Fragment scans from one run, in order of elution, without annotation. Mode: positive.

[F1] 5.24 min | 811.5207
<pre>
811.516=100
737.446=89
495.287=68
738.452=47
709.412=36
496.297=28
569.293=27
637.399=20
453.203=18
793.509=18
584.319=15
653.388=13
243.070=13
570.295=11
638.400=9
710.420=9
311.245=9
739.459=8
753.489=7
597.318=6
794.508=6
681.419=6
</pre>

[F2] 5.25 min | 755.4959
<pre>
753.482=100
681.421=65
755.492=55
311.247=47
541.293=27
682.422=21
752.503=19
109.074=12
351.245=8
527.297=8
509.276=8
413.209=7
469.274=7
737.484=7
435.300=7
312.250=7
315.219=6
593.475=6
385.178=6
343.234=6
453.206=5
583.352=5
</pre>

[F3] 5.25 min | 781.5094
<pre>
781.507=100
567.315=46
707.439=39
708.437=19
413.210=16
609.360=16
495.286=13
665.419=12
763.503=11
764.510=9
496.292=9
666.431=9
315.092=8
487.371=7
568.323=7
554.307=7
623.380=7
624.381=7
185.022=5
581.335=5
373.101=5
683.431=5
</pre>

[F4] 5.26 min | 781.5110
<pre>
781.511=100
707.437=46
567.316=41
495.290=28
763.503=27
708.440=26
623.379=15
413.211=15
568.316=13
665.426=13
554.303=11
666.427=11
637.396=10
569.321=10
373.102=9
609.353=9
610.360=8
764.504=8
779.499=8
624.380=7
487.374=7
301.081=7
</pre>

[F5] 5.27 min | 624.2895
<pre>
622.029=100
540.004=11
477.986=4
558.016=4
475.990=3
393.964=3
455.983=2
545.253=2
413.971=2
541.007=2
415.966=1
605.276=1
331.944=1
</pre>

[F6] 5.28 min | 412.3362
<pre>
352.312=100
380.309=32
353.317=22
381.313=13
162.090=6
412.334=5
338.303=5
144.076=4
</pre>

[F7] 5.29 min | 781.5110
<pre>
781.511=100
707.436=61
567.310=45
495.289=28
708.440=25
413.207=19
763.498=17
568.317=13
609.360=11
665.419=11
623.376=10
637.395=10
764.502=9
496.294=9
666.432=8
487.368=8
695.433=8
709.435=7
315.095=6
554.301=6
624.380=6
555.311=5
</pre>

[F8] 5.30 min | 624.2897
<pre>
622.029=100
540.003=12
477.986=5
558.015=4
475.989=3
393.964=3
455.982=2
413.971=2
415.967=2
541.008=1
331.944=1
545.254=1
605.276=1
</pre>

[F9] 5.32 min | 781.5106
<pre>
707.436=100
781.510=90
708.439=37
567.314=30
495.290=24
665.424=12
763.501=11
413.208=11
623.373=10
637.394=10
709.440=9
695.439=8
301.077=8
764.503=8
609.363=8
554.302=7
568.317=7
315.095=6
666.434=6
487.373=5
429.166=5
453.206=5
</pre>

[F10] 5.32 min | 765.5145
<pre>
765.516=100
693.416=14
511.282=9
495.288=8
496.289=5
694.423=5
763.497=3
325.263=3
325.222=3
512.288=2
311.247=2
509.301=2
</pre>

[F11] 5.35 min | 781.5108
<pre>
707.435=100
781.509=93
708.440=39
567.313=26
495.290=25
763.499=18
301.078=15
679.404=13
709.446=12
637.395=12
568.317=11
496.293=9
413.209=9
385.175=8
764.502=8
373.105=7
554.310=7
586.294=7
453.205=7
315.094=6
623.375=6
185.021=6
</pre>

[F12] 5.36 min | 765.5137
<pre>
765.515=100
763.499=13
495.293=9
511.283=8
496.291=3
512.292=3
591.466=2
311.247=2
251.184=2
313.264=2
</pre>

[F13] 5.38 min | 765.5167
<pre>
765.514=100
763.502=30
495.288=12
511.285=11
496.291=6
509.267=5
512.287=3
311.244=3
683.398=2
497.285=2
325.228=2
291.183=2
221.175=2
591.453=2
763.610=1
413.220=1
</pre>

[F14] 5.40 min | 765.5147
<pre>
765.515=100
763.500=98
495.287=17
509.268=10
511.287=9
311.248=8
496.289=5
667.400=4
291.183=4
539.277=3
510.274=3
243.067=2
467.256=2
127.013=2
473.314=2
512.292=2
465.346=2
591.463=2
</pre>

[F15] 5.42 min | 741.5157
<pre>
311.247=100
561.447=71
251.187=51
325.225=41
562.450=34
312.250=32
123.091=13
465.355=12
326.231=10
252.187=9
738.492=9
223.186=8
229.127=8
257.157=7
95.055=7
81.037=6
109.072=6
739.484=5
135.093=5
137.107=5
466.360=5
205.173=4
</pre>

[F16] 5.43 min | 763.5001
<pre>
763.500=100
495.287=10
509.265=6
311.246=4
496.293=4
312.248=3
510.281=3
291.182=2
251.186=2
511.281=2
601.442=2
451.134=1
701.219=1
293.193=1
455.086=1
326.227=1
465.349=1
83.053=1
373.100=1
473.312=1
723.210=1
</pre>

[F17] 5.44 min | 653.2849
<pre>
597.218=100
653.286=92
541.156=79
409.056=60
598.223=39
329.091=25
566.283=23
330.089=20
352.991=17
542.158=16
599.223=15
635.290=14
410.067=14
98.996=13
543.167=9
147.094=9
565.274=8
385.146=8
485.101=8
353.990=7
567.289=7
593.274=6
</pre>

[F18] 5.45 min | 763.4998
<pre>
763.500=100
495.291=13
509.269=11
291.182=4
723.210=3
496.292=3
510.275=2
721.213=2
311.245=2
312.252=2
511.285=1
455.077=1
453.085=1
251.182=1
724.214=1
497.300=1
95.056=1
563.457=1
720.192=1
722.212=1
761.492=1
395.285=1
</pre>

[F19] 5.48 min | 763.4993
<pre>
763.500=100
495.289=12
509.268=11
723.216=8
721.215=5
291.182=4
724.209=3
453.079=3
496.293=2
725.215=2
455.083=2
722.221=2
456.083=2
645.164=2
311.245=2
510.268=2
720.209=2
719.211=1
701.232=1
453.143=1
452.086=1
237.210=1
</pre>

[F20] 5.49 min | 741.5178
<pre>
311.246=100
561.449=98
325.227=47
251.185=41
562.454=39
312.250=24
223.190=15
155.085=13
252.189=11
563.455=9
326.230=8
121.073=7
109.073=7
141.103=7
149.109=5
237.205=5
97.034=5
233.171=5
701.227=4
205.175=4
327.230=4
137.109=4
</pre>

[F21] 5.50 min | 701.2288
<pre>
645.167=100
701.227=76
391.107=72
377.035=66
643.166=59
589.102=57
699.232=50
146.947=42
375.034=39
587.104=31
647.167=30
341.067=29
433.098=28
378.036=27
646.176=25
644.167=20
642.168=19
457.004=19
147.094=18
590.104=18
431.096=16
373.096=16
</pre>

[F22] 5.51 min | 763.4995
<pre>
763.499=100
495.290=14
509.271=7
723.210=6
721.212=4
291.180=4
496.291=4
311.245=3
720.220=2
237.207=2
724.216=2
455.081=2
563.461=1
465.363=1
722.215=1
97.072=1
719.206=1
725.211=1
645.172=1
510.277=1
454.085=1
539.276=1
</pre>

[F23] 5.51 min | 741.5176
<pre>
561.450=100
311.247=79
325.226=52
251.186=45
562.452=36
223.190=21
312.249=19
155.084=15
326.231=14
563.457=8
233.173=7
123.090=6
252.188=5
95.056=4
137.108=4
224.193=4
237.203=4
167.124=4
135.093=3
109.075=3
141.102=3
269.201=3
</pre>

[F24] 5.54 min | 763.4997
<pre>
763.499=100
495.287=11
509.269=7
723.209=5
291.178=4
496.296=3
721.214=3
724.212=2
455.078=2
510.271=2
311.247=1
722.219=1
719.228=1
453.081=1
292.188=1
243.060=1
237.204=1
720.205=1
601.438=1
465.353=1
511.273=1
703.221=1
</pre>

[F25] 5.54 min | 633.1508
<pre>
633.149=100
357.059=15
355.061=9
545.253=8
356.062=7
361.016=7
605.278=6
286.994=6
223.046=6
224.050=5
300.051=5
299.049=5
373.090=4
225.030=4
285.995=4
563.259=3
284.997=3
301.056=3
358.060=3
573.247=3
371.089=3
360.019=3
</pre>

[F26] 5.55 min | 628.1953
<pre>
355.061=100
223.047=48
299.050=43
284.997=42
356.062=34
359.019=33
357.057=22
225.028=18
371.092=14
281.037=12
300.051=11
285.999=11
224.048=10
625.035=10
360.019=10
266.988=9
297.071=9
429.082=9
73.013=9
287.000=7
301.046=7
167.032=7
</pre>

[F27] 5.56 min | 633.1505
<pre>
633.149=100
545.253=13
357.059=11
605.278=8
223.046=7
355.064=7
356.062=7
299.049=6
286.994=5
573.244=5
225.041=5
301.048=5
224.049=4
361.019=4
284.999=3
285.999=3
358.058=3
563.266=3
373.089=2
300.050=2
268.983=2
73.014=2
</pre>

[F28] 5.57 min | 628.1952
<pre>
355.061=100
223.047=53
299.051=44
356.062=38
284.997=37
371.092=22
359.020=20
225.027=17
357.058=17
281.038=11
224.047=11
300.051=11
266.984=10
73.013=8
167.034=8
285.995=8
341.009=8
301.049=7
373.078=7
429.084=7
625.035=7
297.073=7
</pre>

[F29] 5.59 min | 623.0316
<pre>
623.031=100
540.004=92
477.985=37
558.015=31
475.989=22
393.963=21
455.982=18
413.970=14
415.966=12
331.944=12
541.006=10
351.951=8
289.932=7
457.978=6
333.940=5
373.957=5
269.923=5
290.915=4
287.936=4
291.927=4
395.960=4
349.955=4
</pre>

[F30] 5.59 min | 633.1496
<pre>
633.150=100
357.059=15
355.061=10
223.047=6
299.050=6
301.048=5
356.061=5
225.043=5
545.254=5
358.059=4
284.998=4
286.996=3
373.091=3
300.054=3
361.015=3
285.997=3
224.048=2
226.027=2
281.039=2
227.021=2
359.019=2
431.081=2
</pre>

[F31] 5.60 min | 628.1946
<pre>
355.061=100
223.047=54
299.050=44
356.062=33
284.996=29
225.027=24
359.020=23
371.093=19
357.059=18
281.038=16
224.047=13
300.050=11
266.985=10
285.998=9
372.093=8
429.080=7
341.008=7
167.033=7
73.013=6
226.029=6
360.021=6
301.048=6
</pre>

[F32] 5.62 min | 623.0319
<pre>
623.032=100
540.004=92
477.985=37
558.015=32
393.964=23
475.990=22
455.982=19
413.970=16
415.966=13
331.943=11
541.007=11
351.951=10
289.932=8
269.922=7
457.978=6
355.062=5
290.914=5
333.941=5
287.935=5
353.946=4
329.948=4
373.956=4
</pre>

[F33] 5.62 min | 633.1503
<pre>
633.150=100
357.059=15
355.060=9
356.061=7
301.048=6
223.046=6
299.050=5
358.058=5
286.992=5
284.996=4
225.037=4
300.052=3
224.048=3
361.016=3
285.998=3
373.092=2
359.021=2
545.254=2
227.025=2
605.275=2
226.030=2
431.082=2
</pre>

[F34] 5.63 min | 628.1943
<pre>
355.061=100
299.050=46
223.047=43
284.997=42
356.061=37
359.020=24
225.026=22
371.093=19
357.059=18
300.051=15
281.037=13
429.083=12
266.985=11
285.996=10
224.047=10
301.048=7
360.021=7
226.026=7
341.010=7
73.013=6
149.021=6
167.034=6
</pre>

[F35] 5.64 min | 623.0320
<pre>
623.031=100
540.004=92
477.985=35
558.016=31
393.963=22
475.990=20
455.983=17
413.972=13
415.966=12
331.943=10
541.007=10
351.951=9
289.930=6
457.980=6
269.923=5
395.961=4
373.958=4
311.937=4
290.916=4
353.947=4
333.940=4
478.983=4
</pre>

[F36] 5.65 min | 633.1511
<pre>
633.149=100
357.059=20
223.046=8
356.062=8
355.061=7
299.052=6
284.997=5
301.046=5
300.049=4
285.997=4
358.058=4
225.042=4
286.995=4
373.092=4
545.254=3
224.049=3
361.020=3
227.023=3
226.026=2
360.019=2
372.093=2
359.022=2
</pre>

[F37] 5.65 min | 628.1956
<pre>
355.061=100
299.051=50
223.047=48
284.997=38
356.061=35
225.026=28
359.020=22
357.059=19
371.093=18
281.039=12
300.051=11
224.048=10
429.084=9
360.022=9
266.985=9
372.095=8
285.998=8
297.069=8
341.008=8
301.050=7
149.022=6
167.034=6
</pre>

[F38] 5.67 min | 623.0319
<pre>
623.032=100
540.004=94
477.985=35
558.015=30
393.963=22
475.990=21
455.983=18
415.965=13
413.971=13
331.944=12
541.006=9
351.951=8
289.930=7
457.979=6
290.914=5
269.923=5
287.935=5
125.965=4
329.947=4
353.947=4
559.019=4
395.960=4
</pre>

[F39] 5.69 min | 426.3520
<pre>
366.328=100
394.324=35
367.329=24
395.327=10
162.090=5
426.348=4
368.334=4
119.061=4
237.092=4
144.078=3
109.072=3
147.094=3
120.075=3
111.058=3
205.178=2
121.075=2
</pre>

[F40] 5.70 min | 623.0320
<pre>
623.032=100
540.004=89
477.985=36
558.015=29
393.963=22
475.989=22
455.983=19
413.970=13
415.966=12
331.943=12
541.007=9
351.951=8
289.931=7
457.978=6
559.019=4
125.965=4
353.946=4
333.940=4
478.985=4
373.955=4
290.914=4
</pre>

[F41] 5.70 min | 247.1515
<pre>
124.061=100
148.065=27
165.092=11
125.064=9
107.034=9
149.066=4
</pre>

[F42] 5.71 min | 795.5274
<pre>
795.528=100
693.419=41
581.333=29
509.311=21
694.427=17
510.310=16
793.507=16
385.177=16
651.414=13
777.514=11
582.329=11
373.103=9
721.454=9
778.521=8
609.369=8
444.192=8
722.459=8
185.022=7
301.077=7
181.032=7
457.208=6
495.290=6
</pre>

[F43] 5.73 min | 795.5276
<pre>
795.526=100
693.420=52
694.425=35
509.305=28
721.449=24
777.509=21
581.332=19
385.176=15
301.076=15
793.512=12
695.422=10
681.410=10
651.404=9
373.100=8
510.313=8
652.405=7
443.181=7
495.284=7
595.339=7
778.516=6
185.021=6
763.503=6
</pre>

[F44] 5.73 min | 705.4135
<pre>
427.106=100
428.108=22
705.414=11
409.095=8
359.078=6
397.092=5
410.099=4
377.068=4
341.069=4
392.110=3
429.107=3
395.080=2
703.421=2
391.100=2
</pre>

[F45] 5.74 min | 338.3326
<pre>
256.249=100
134.071=53
338.331=25
267.186=16
257.254=10
135.091=10
258.258=7
266.173=7
303.295=6
</pre>

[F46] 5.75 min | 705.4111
<pre>
427.105=100
428.111=27
705.410=14
409.094=13
391.105=5
392.107=5
429.116=4
395.078=3
341.065=3
342.075=3
367.080=3
397.096=3
377.065=2
339.083=2
410.097=2
430.108=2
378.069=2
295.053=1
703.535=1
374.096=1
373.098=1
313.063=1
</pre>

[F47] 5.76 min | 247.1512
<pre>
124.061=100
148.063=29
165.091=12
107.031=7
186.092=7
166.092=5
125.066=4
</pre>

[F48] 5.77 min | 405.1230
<pre>
309.076=100
281.080=64
253.081=20
355.081=20
311.089=17
310.081=16
327.087=13
337.075=13
267.062=10
283.094=8
282.083=7
299.089=6
312.099=5
239.065=5
241.079=5
271.094=5
225.089=4
297.080=4
254.086=4
255.064=3
328.089=3
265.082=3
</pre>

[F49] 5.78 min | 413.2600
<pre>
413.258=100
301.130=46
188.996=26
411.338=19
170.982=12
119.058=10
302.136=6
303.137=6
</pre>

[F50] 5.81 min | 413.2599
<pre>
413.260=100
301.130=66
188.997=36
411.338=19
302.132=13
170.983=8
184.870=5
107.058=4
165.038=4
</pre>

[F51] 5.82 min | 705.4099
<pre>
427.105=100
391.107=23
392.109=19
428.108=19
341.068=12
705.411=12
409.096=8
377.067=7
342.070=6
373.095=5
374.097=5
393.110=3
429.110=3
394.112=3
355.075=2
375.105=2
378.068=2
414.263=2
360.079=2
367.082=2
410.098=2
413.264=2
</pre>

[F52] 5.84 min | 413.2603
<pre>
413.260=100
301.129=46
188.996=27
170.984=7
302.133=6
411.340=4
189.999=2
171.988=1
105.041=1
</pre>

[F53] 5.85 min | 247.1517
<pre>
124.060=100
148.063=27
107.032=13
125.065=7
165.091=6
83.029=4
</pre>

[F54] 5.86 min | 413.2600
<pre>
413.259=100
301.128=74
188.996=37
302.132=13
170.985=9
190.002=3
</pre>

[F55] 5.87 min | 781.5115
<pre>
781.511=100
393.291=40
413.259=32
779.532=24
495.289=13
778.518=10
394.294=10
527.277=9
414.260=5
709.448=5
509.302=5
681.415=3
710.457=3
777.515=3
496.290=3
301.131=3
510.308=3
528.276=2
309.193=2
391.275=2
373.105=2
415.265=2
</pre>

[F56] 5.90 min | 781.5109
<pre>
781.510=100
393.290=33
413.259=22
779.530=21
495.290=12
778.521=11
527.280=6
414.264=6
394.292=5
496.295=5
509.308=3
709.459=3
681.429=3
697.417=3
185.023=3
710.461=2
391.277=2
309.189=2
528.288=2
311.246=2
525.299=2
526.306=2
</pre>

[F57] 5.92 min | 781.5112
<pre>
781.511=100
779.528=17
495.290=13
527.280=8
778.520=7
496.290=3
681.418=3
509.304=3
309.193=2
697.413=2
373.101=2
311.242=2
413.258=2
393.291=2
301.076=2
581.330=2
237.207=2
777.516=1
528.281=1
682.434=1
385.174=1
510.315=1
</pre>

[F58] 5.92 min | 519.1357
<pre>
299.051=100
167.034=31
149.022=30
281.037=30
300.050=20
344.967=19
301.050=16
225.028=14
147.041=13
283.021=11
282.040=10
239.079=9
346.966=9
221.067=7
345.965=6
359.020=6
73.013=6
266.985=6
415.027=5
326.957=5
168.035=4
341.008=4
</pre>

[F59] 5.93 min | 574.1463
<pre>
574.147=100
239.061=15
301.052=15
237.062=14
300.051=12
302.044=11
240.066=10
238.064=8
283.037=8
358.059=8
572.031=5
357.054=5
225.045=5
361.021=4
284.036=4
374.090=4
286.000=4
286.995=4
299.051=3
571.459=3
281.042=3
150.023=3
</pre>

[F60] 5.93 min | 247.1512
<pre>
124.061=100
148.063=15
165.090=11
107.032=8
125.064=6
83.029=6
206.119=3
</pre>

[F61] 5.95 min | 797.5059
<pre>
695.434=100
567.312=76
495.290=56
795.526=51
711.429=51
413.208=39
696.435=35
568.320=28
712.434=27
667.432=24
651.409=23
623.379=22
609.361=22
496.294=22
457.197=21
487.372=21
485.231=21
185.022=17
373.102=17
666.431=17
301.075=16
665.425=15
</pre>

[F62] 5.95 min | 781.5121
<pre>
781.511=100
779.532=54
778.517=15
495.290=14
527.277=6
525.299=6
777.518=5
681.415=4
473.114=3
496.294=3
509.300=2
510.303=2
373.102=2
309.191=2
697.430=2
581.324=2
682.425=2
385.175=2
505.136=2
237.208=2
311.245=2
325.264=2
</pre>

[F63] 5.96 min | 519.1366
<pre>
299.051=100
149.020=31
281.037=28
167.033=28
344.966=28
300.052=26
301.048=16
326.953=15
359.020=14
345.969=14
282.038=14
147.042=13
346.964=11
150.020=9
415.033=9
239.078=9
168.031=8
225.025=8
517.393=8
240.069=7
91.027=7
223.044=7
</pre>

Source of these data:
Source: Lyngbya sp.
MS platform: impact HD
Material: cyanobacterial biomass
Extract: dichloromethane-methanol (2:1)
Setting: Panama
Project: Moorena bouillonii extracts
